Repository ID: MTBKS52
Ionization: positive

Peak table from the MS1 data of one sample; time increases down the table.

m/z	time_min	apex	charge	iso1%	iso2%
112.959	10.49	1.2e1	-	-	-
702.288	10.49	6.0e0	-	-	-
112.523	10.49	8.1e0	-	-	-
110.523	10.49	7.1e0	-	-	-
694.348	10.51	4.9e1	-	-	-
659.329	10.51	1.1e1	-	-	-
102.096	10.51	7.1e0	-	-	-
673.253	10.51	5.1e0	-	-	-
101.015	10.51	5.1e0	-	-	-
102.036	10.52	9.1e0	-	-	-
492.241	10.53	2.9e1	-	-	-
115.967	10.53	2.7e1	-	-	-
100.018	10.53	9.1e0	-	-	-
571.178	10.53	8.4e0	-	-	-
540.260	10.54	2.3e1	-	-	-
165.992	10.55	7.1e0	-	-	-
460.246	10.55	5.1e0	-	-	-
139.991	10.56	3.2e1	-	-	-
128.954	10.56	2.9e1	-	-	-
100.513	10.56	2.1e1	-	-	-
130.011	10.58	9.1e0	-	-	-
286.104	10.59	8.8e0	-	-	-
112.520	10.60	1.3e1	-	-	-
595.245	10.60	1.3e1	-	-	-
102.132	10.60	4.1e0	-	-	-
659.305	10.61	2.1e1	-	-	-
366.129	10.61	1.6e1	-	-	-
117.961	10.61	1.2e1	-	-	-
101.512	10.61	4.1e0	-	-	-
515.288	10.62	2.8e1	-	-	-
182.963	10.62	1.7e1	-	-	-
368.634	10.62	1.2e1	-	-	-
660.316	10.62	1.0e1	-	-	-
728.219	10.62	8.1e0	-	-	-
673.245	10.62	6.1e0	-	-	-
367.123	10.63	4.8e1	2	33	-
497.287	10.63	2.9e1	-	-	-
705.765	10.63	1.1e1	-	-	-
261.211	10.65	4.8e1	-	-	-
695.343	10.65	3.5e1	-	-	-
708.343	10.65	5.1e0	-	-	-
336.246	10.66	1.6e1	-	-	-
112.967	10.66	9.1e0	-	-	-
111.987	10.67	2.7e1	-	-	-
304.282	10.68	1.3e1	-	-	-
117.937	10.68	5.7e0	-	-	-
113.020	10.70	1.4e1	-	-	-
617.210	10.70	1.3e1	-	-	-
115.969	10.71	2.8e1	-	-	-
114.972	10.71	8.5e0	-	-	-
182.190	10.71	5.1e0	-	-	-
128.954	10.72	3.3e1	-	-	-
130.971	10.72	3.0e1	-	-	-
171.992	10.72	8.1e0	-	-	-
141.961	10.73	4.7e1	-	-	-
169.976	10.73	1.2e1	-	-	-
130.007	10.75	5.1e0	-	-	-
236.941	10.76	6.1e0	-	-	-
144.976	10.77	5.1e0	-	-	-
124.963	10.77	5.1e0	-	-	-
241.880	10.78	1.6e1	-	-	-
223.981	10.78	5.1e0	-	-	-
286.603	10.79	5.1e0	-	-	-
184.986	10.81	2.4e1	-	-	-
143.967	10.82	1.7e1	-	-	-
144.981	10.82	8.1e0	-	-	-
110.022	10.82	3.2e1	-	-	-
182.977	10.82	2.0e1	-	-	-
149.948	10.83	7.1e0	-	-	-
520.244	10.84	1.9e1	-	-	-
111.987	10.84	1.5e1	-	-	-
145.966	10.84	1.0e1	-	-	-
140.966	10.84	9.0e0	-	-	-
111.523	10.85	2.3e1	-	-	-
140.993	10.85	1.7e1	-	-	-
113.522	10.86	5.1e0	-	-	-
186.954	10.87	4.1e1	-	-	-
130.970	10.87	2.8e1	-	-	-
140.998	10.88	1.3e1	-	-	-
100.017	10.88	6.1e0	-	-	-
141.961	10.89	4.9e1	-	-	-
154.989	10.89	2.1e1	-	-	-
100.512	10.90	3.3e1	-	-	-
153.986	10.90	6.1e0	-	-	-
143.962	10.91	1.5e1	-	-	-
117.964	10.91	1.3e1	-	-	-
169.982	10.91	1.0e1	-	-	-
101.014	10.92	4.1e0	-	-	-
159.971	10.94	7.5e0	-	-	-
124.975	10.94	5.1e0	-	-	-
113.969	10.96	4.7e1	-	-	-
111.527	10.96	2.1e1	-	-	-
184.976	10.96	1.5e1	-	-	-
153.991	10.96	6.1e0	-	-	-
129.954	10.96	4.4e0	-	-	-
139.990	10.98	3.4e1	-	-	-
182.981	10.98	1.8e1	-	-	-
135.116	10.98	5.1e0	-	-	-
1016.463	10.98	4.1e0	-	-	-
128.955	10.99	3.2e1	-	-	-
143.961	10.99	2.7e1	-	-	-
156.994	10.99	9.1e0	-	-	-
102.137	10.99	5.1e0	-	-	-
115.969	11.00	2.1e1	-	-	-
111.526	11.02	2.1e1	-	-	-
102.137	11.02	5.1e0	-	-	-
158.008	11.04	1.3e1	-	-	-
561.139	11.04	9.1e0	-	-	-
159.968	11.04	8.1e0	-	-	-
113.018	11.04	1.5e1	-	-	-
506.213	11.04	5.1e0	-	-	-
243.879	11.07	6.4e0	-	-	-
186.958	11.09	3.9e1	-	-	-
112.520	11.09	1.7e1	-	-	-
102.034	11.09	5.1e0	-	-	-
142.990	11.10	1.1e1	-	-	-
432.866	11.10	7.1e0	-	-	-
141.959	11.11	3.9e1	-	-	-
111.521	11.11	1.8e1	-	-	-
563.113	11.12	6.1e0	-	-	-
562.126	11.13	7.1e0	-	-	-
139.022	11.13	6.5e0	-	-	-
560.163	11.15	6.5e0	-	-	-
124.958	11.15	4.1e0	-	-	-
117.967	11.15	1.0e1	-	-	-
101.513	11.15	9.7e0	-	-	-
184.984	11.17	2.3e1	-	-	-
487.210	11.18	4.6e1	-	-	-
469.195	11.18	2.8e1	-	-	-
100.012	11.18	6.2e0	-	-	-
139.989	11.19	3.3e1	-	-	-
113.017	11.19	1.9e1	-	-	-
637.156	11.19	6.1e0	-	-	-
632.124	11.20	8.1e0	-	-	-
291.173	11.21	1.0e1	-	-	-
461.179	11.21	8.1e0	-	-	-
982.466	11.22	1.5e1	-	-	-
111.524	11.23	2.2e1	-	-	-
633.148	11.24	1.6e1	-	-	-
102.032	11.24	7.8e0	-	-	-
536.154	11.24	5.1e0	-	-	-
169.984	11.24	5.1e0	-	-	-
337.259	11.26	5.3e1	-	-	-
337.142	11.26	8.7e0	-	-	-
159.965	11.26	8.1e0	-	-	-
110.526	11.26	6.1e0	-	-	-
335.244	11.26	1.5e1	-	-	-
115.965	11.27	1.9e1	-	-	-
111.990	11.27	1.0e1	-	-	-
537.268	11.28	3.7e1	-	-	-
128.954	11.28	2.9e1	-	-	-
287.609	11.28	1.1e1	-	-	-
263.232	11.28	6.1e0	-	-	-
353.251	11.29	4.7e1	-	-	-
240.088	11.29	2.0e1	-	-	-
542.283	11.31	4.5e1	-	-	-
452.212	11.31	4.3e1	-	-	-
184.986	11.31	2.6e1	-	-	-
143.960	11.31	2.0e1	-	-	-
547.237	11.31	9.1e0	-	-	-
619.210	11.31	2.4e1	-	-	-
156.984	11.31	1.1e1	-	-	-
602.196	11.34	8.1e0	-	-	-
112.964	11.35	1.2e1	-	-	-
633.151	11.36	3.3e1	-	-	-
632.142	11.36	1.8e1	-	-	-
601.223	11.37	3.3e1	-	-	-
261.220	11.37	2.8e1	-	-	-
111.522	11.37	2.8e1	-	-	-
140.997	11.37	2.1e1	-	-	-
153.982	11.37	5.4e0	-	-	-
115.969	11.37	2.3e1	-	-	-
113.020	11.37	2.1e1	-	-	-
186.963	11.38	3.0e1	-	-	-
100.016	11.38	8.1e0	-	-	-
262.219	11.38	5.1e0	-	-	-
497.274	11.39	5.3e1	-	-	-
569.209	11.39	1.3e1	-	-	-
165.984	11.39	9.7e0	-	-	-
487.205	11.40	3.5e1	-	-	-
101.514	11.40	7.8e0	-	-	-
141.964	11.41	4.5e1	-	-	-
110.022	11.41	3.1e1	-	-	-
469.204	11.41	2.4e1	-	-	-
143.956	11.41	1.9e1	-	-	-
130.966	11.42	2.0e1	-	-	-
101.079	11.42	9.1e0	-	-	-
701.308	11.42	1.3e1	-	-	-
101.015	11.43	6.1e0	-	-	-
110.523	11.44	6.1e0	-	-	-
171.988	11.44	5.1e0	-	-	-
115.970	11.45	3.0e1	-	-	-
111.987	11.45	1.0e1	-	-	-
337.255	11.46	2.3e1	-	-	-
140.992	11.46	1.4e1	-	-	-
158.004	11.46	1.3e1	-	-	-
139.025	11.46	8.1e0	-	-	-
639.113	11.46	5.1e0	-	-	-
154.992	11.48	1.6e1	-	-	-
184.984	11.48	2.8e1	-	-	-
